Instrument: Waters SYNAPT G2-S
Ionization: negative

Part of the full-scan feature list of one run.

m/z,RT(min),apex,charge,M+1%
176.860,14.02,5.2e2,-,-
318.890,14.02,5.0e2,-,-
630.747,14.02,4.5e2,-,-
296.884,14.02,3.8e2,-,-
608.767,14.02,2.6e2,-,-
524.807,14.04,7.9e2,-,-
308.863,14.04,7.8e2,-,-
524.770,14.04,7.2e2,-,-
422.847,14.04,6.5e2,-,-
278.913,14.04,6.1e2,-,-
546.788,14.04,6.1e2,-,-
460.802,14.04,5.9e2,-,-
292.890,14.04,5.6e2,-,-
562.760,14.04,5.5e2,-,-
518.829,14.04,5.5e2,-,-
180.912,14.04,5.4e2,-,-
692.715,14.04,4.4e2,-,-
664.753,14.04,4.0e2,-,-
472.790,14.04,3.8e2,-,-
718.776,14.04,3.6e2,-,-
592.814,14.04,2.9e2,-,-
278.857,14.06,8.1e2,-,-
102.972,14.06,6.7e2,-,-
352.857,14.06,5.6e2,-,-
482.819,14.06,5.5e2,-,-
466.814,14.06,5.0e2,-,-
246.886,14.06,4.6e2,-,-
410.825,14.06,4.6e2,-,-
628.752,14.06,4.4e2,-,-
428.863,14.06,4.2e2,-,-
716.706,14.06,3.2e2,-,-
670.773,14.06,3.0e2,-,-
268.868,14.07,7.9e2,-,-
292.926,14.07,6.9e2,-,-
86.977,14.07,6.5e2,-,-
524.848,14.07,6.1e2,-,-
560.760,14.07,6.0e2,-,-
208.960,14.07,5.7e2,-,-
118.967,14.07,5.2e2,-,-
428.898,14.07,5.1e2,-,-
696.733,14.07,5.0e2,-,-
648.826,14.07,4.1e2,-,-
748.749,14.07,3.6e2,-,-
500.791,14.07,3.4e2,-,-
184.951,14.07,3.2e2,-,-
690.712,14.07,3.1e2,-,-
660.821,14.07,2.8e2,-,-
492.808,14.09,7.1e2,-,-
592.831,14.09,5.2e2,-,-
385.192,14.09,4.7e2,-,-
461.839,14.09,4.0e2,-,-
550.805,14.09,3.9e2,-,-
510.814,14.09,3.7e2,-,-
728.704,14.09,2.4e2,-,-
404.842,14.12,4.4e2,-,-
518.868,14.14,6.0e2,-,-
586.855,14.14,4.5e2,-,-
248.900,14.14,4.1e2,-,-
514.791,14.14,3.5e2,-,-
352.918,14.14,3.2e2,-,-
360.913,14.15,5.6e2,-,-
560.794,14.15,4.1e2,-,-
342.871,14.15,3.6e2,-,-
284.932,14.15,3.1e2,-,-
191.919,14.15,3.0e2,-,-
544.833,14.15,2.8e2,-,-
266.870,14.15,2.3e2,-,-
668.739,14.15,1.9e2,-,-
136.863,14.17,5.3e2,-,-
218.982,14.17,3.5e2,-,-
308.894,14.19,5.3e2,-,-
382.894,14.19,4.9e2,-,-
113.989,14.19,3.8e2,-,-
210.950,14.19,3.5e2,-,-
666.730,14.19,3.3e2,-,-
535.841,14.19,2.8e2,-,-
462.835,14.19,2.6e2,-,-
235.908,14.19,2.3e2,-,-
732.781,14.21,3.3e2,-,-
734.720,14.21,3.1e2,-,-
598.852,14.21,2.6e2,-,-
618.784,14.21,2.5e2,-,-
488.835,14.21,2.4e2,-,-
284.269,14.22,5.7e2,-,-
428.864,14.22,3.0e2,-,-
188.932,14.22,1.8e2,-,-
156.894,14.22,1.8e2,-,-
229.893,14.24,3.1e2,-,-
682.707,14.24,2.1e2,-,-
240.870,14.26,3.7e2,-,-
420.845,14.26,3.4e2,-,-
368.890,14.26,3.2e2,-,-
680.773,14.26,3.2e2,-,-
467.855,14.26,3.0e2,-,-
684.741,14.26,2.6e2,-,-
193.909,14.26,2.5e2,-,-
408.858,14.27,5.9e2,-,-
159.894,14.27,4.6e2,-,-
618.795,14.27,3.9e2,-,-
628.784,14.27,3.5e2,-,-
180.924,14.27,2.9e2,-,-
660.714,14.27,2.9e2,-,-
279.857,14.27,2.0e2,-,-
360.876,14.30,4.1e2,-,-
650.759,14.30,4.0e2,-,-
230.883,14.30,3.9e2,-,-
738.700,14.30,3.3e2,-,-
322.904,14.30,3.0e2,-,-
206.898,14.30,2.5e2,-,-
414.834,14.30,2.4e2,-,-
446.804,14.32,3.6e2,-,-
431.837,14.32,3.5e2,-,-
254.926,14.32,2.7e2,-,-
326.802,14.32,2.3e2,-,-
753.696,14.32,1.9e2,-,-
590.797,14.32,1.7e2,-,-
316.873,14.34,4.0e2,-,-
325.862,14.34,3.4e2,-,-
718.745,14.34,3.3e2,-,-
321.856,14.34,3.3e2,-,-
195.912,14.34,3.0e2,-,-
782.670,14.34,2.1e2,-,-
394.786,14.35,5.4e2,-,-
172.958,14.35,2.7e2,-,-
470.792,14.35,2.7e2,-,-
246.868,14.35,2.7e2,-,-
183.914,14.37,2.8e2,-,-
113.990,14.37,2.4e2,-,-
308.098,14.37,2.2e2,-,-
152.913,14.39,4.2e2,-,-
580.837,14.39,3.1e2,-,-
582.780,14.39,2.9e2,-,-
189.931,14.39,2.6e2,-,-
149.900,14.41,2.9e2,-,-
760.680,14.41,2.0e2,-,-
359.876,14.41,1.8e2,-,-
396.892,14.42,3.7e2,-,-
245.887,14.42,3.2e2,-,-
586.854,14.42,2.7e2,-,-
620.735,14.42,2.7e2,-,-
529.824,14.42,2.3e2,-,-
232.879,14.42,2.2e2,-,-
828.630,14.42,2.2e2,-,-
460.798,14.42,2.1e2,-,-
400.845,14.42,2.1e2,-,-
706.689,14.42,2.0e2,-,-
548.771,14.44,2.7e2,-,-
284.801,14.44,2.7e2,-,-
558.793,14.44,2.3e2,-,-
566.812,14.46,5.7e2,-,-
468.853,14.46,3.5e2,-,-
676.795,14.46,2.3e2,-,-
511.750,14.46,2.1e2,-,-
556.824,14.46,1.6e2,-,-
167.910,14.49,4.8e2,-,-
510.813,14.49,3.1e2,-,-
848.612,14.49,2.2e2,-,-
770.640,14.49,1.8e2,-,-
188.933,14.49,1.8e2,-,-
613.785,14.49,1.8e2,-,-
834.643,14.50,4.2e2,-,-
698.676,14.50,3.6e2,-,-
431.840,14.50,3.4e2,-,-
524.745,14.50,3.0e2,-,-
598.851,14.50,2.6e2,-,-
456.821,14.50,2.5e2,-,-
748.749,14.50,2.5e2,-,-
500.791,14.50,2.2e2,-,-
395.894,14.50,2.0e2,-,-
578.731,14.50,1.7e2,-,-
410.819,14.52,4.4e2,-,-
670.815,14.52,3.8e2,-,-
222.900,14.52,3.7e2,-,-
552.744,14.52,3.1e2,-,-
614.713,14.52,2.7e2,-,-
266.870,14.52,2.4e2,-,-
351.251,14.52,2.0e2,-,-
248.858,14.54,3.0e2,-,-
182.881,14.54,2.8e2,-,-
411.791,14.54,2.7e2,-,-
307.854,14.54,2.4e2,-,-
180.923,14.54,2.3e2,-,-
594.772,14.54,2.2e2,-,-
440.759,14.54,2.1e2,-,-
690.696,14.54,2.0e2,-,-
530.762,14.55,7.0e2,-,-
192.929,14.55,3.0e2,-,-
398.831,14.55,2.8e2,-,-
295.829,14.55,2.6e2,-,-
398.765,14.55,2.2e2,-,-
568.769,14.55,2.1e2,-,-
592.734,14.57,3.9e2,-,-
562.697,14.57,2.8e2,-,-
802.706,14.57,2.7e2,-,-
260.917,14.57,2.4e2,-,-
770.738,14.57,2.2e2,-,-
780.684,14.57,2.2e2,-,-
308.863,14.59,6.3e2,-,-
414.832,14.59,4.4e2,-,-
548.776,14.59,3.8e2,-,-
460.805,14.59,3.0e2,-,-
488.837,14.59,3.0e2,-,-
608.804,14.59,2.5e2,-,-
864.580,14.59,2.5e2,-,-
396.791,14.59,2.4e2,-,-
599.752,14.59,2.3e2,-,-
151.924,14.59,1.8e2,-,-
372.807,14.61,3.8e2,-,-
728.703,14.61,3.8e2,-,-
592.833,14.61,3.4e2,-,-
364.832,14.61,3.1e2,-,-
544.830,14.61,2.9e2,-,-
227.877,14.61,2.6e2,-,-
524.809,14.61,2.4e2,-,-
159.894,14.61,2.4e2,-,-
692.693,14.61,1.9e2,-,-
667.735,14.62,2.7e2,-,-
500.786,14.62,2.5e2,-,-
710.713,14.62,1.7e2,-,-
229.893,14.64,3.5e2,-,-
242.909,14.64,3.0e2,-,-
536.839,14.64,2.7e2,-,-
488.832,14.64,2.4e2,-,-
194.925,14.64,2.2e2,-,-
492.773,14.67,2.6e2,-,-
178.051,14.67,2.2e2,-,-
598.712,14.67,2.1e2,-,-
712.703,14.69,3.8e2,-,-
870.599,14.69,3.0e2,-,-
404.844,14.69,2.6e2,-,-
193.909,14.69,2.0e2,-,-
476.778,14.70,4.5e2,-,-
606.766,14.70,3.7e2,-,-
338.856,14.70,2.4e2,-,-
656.881,14.70,2.0e2,-,-
310.860,14.72,4.5e2,-,-
396.785,14.72,2.4e2,-,-
218.869,14.74,5.6e2,-,-
245.888,14.74,4.2e2,-,-
568.777,14.74,2.7e2,-,-
366.793,14.74,2.6e2,-,-
220.853,14.74,2.5e2,-,-
359.872,14.74,2.2e2,-,-
238.870,14.74,2.1e2,-,-
831.636,14.74,1.8e2,-,-
666.712,14.75,3.0e2,-,-
440.888,14.75,3.0e2,-,-
834.614,14.75,2.5e2,-,-
339.838,14.77,3.4e2,-,-
648.750,14.77,3.2e2,-,-
512.853,14.77,2.7e2,-,-
325.865,14.77,2.4e2,-,-
576.759,14.77,1.8e2,-,-
246.886,14.79,3.3e2,-,-
716.718,14.79,2.7e2,-,-
422.811,14.79,2.4e2,-,-
500.793,14.79,2.3e2,-,-
407.825,14.79,2.0e2,-,-
341.836,14.81,4.8e2,-,-
432.799,14.82,2.6e2,-,-
562.700,14.82,2.6e2,-,-
470.791,14.82,2.5e2,-,-
524.812,14.85,2.8e2,-,-
402.841,14.85,2.4e2,-,-
180.913,14.85,2.2e2,-,-
408.856,14.87,5.2e2,-,-
568.779,14.89,2.3e2,-,-
516.829,14.90,3.4e2,-,-
499.826,14.90,2.9e2,-,-
676.792,14.90,2.8e2,-,-
474.784,14.92,2.2e2,-,-
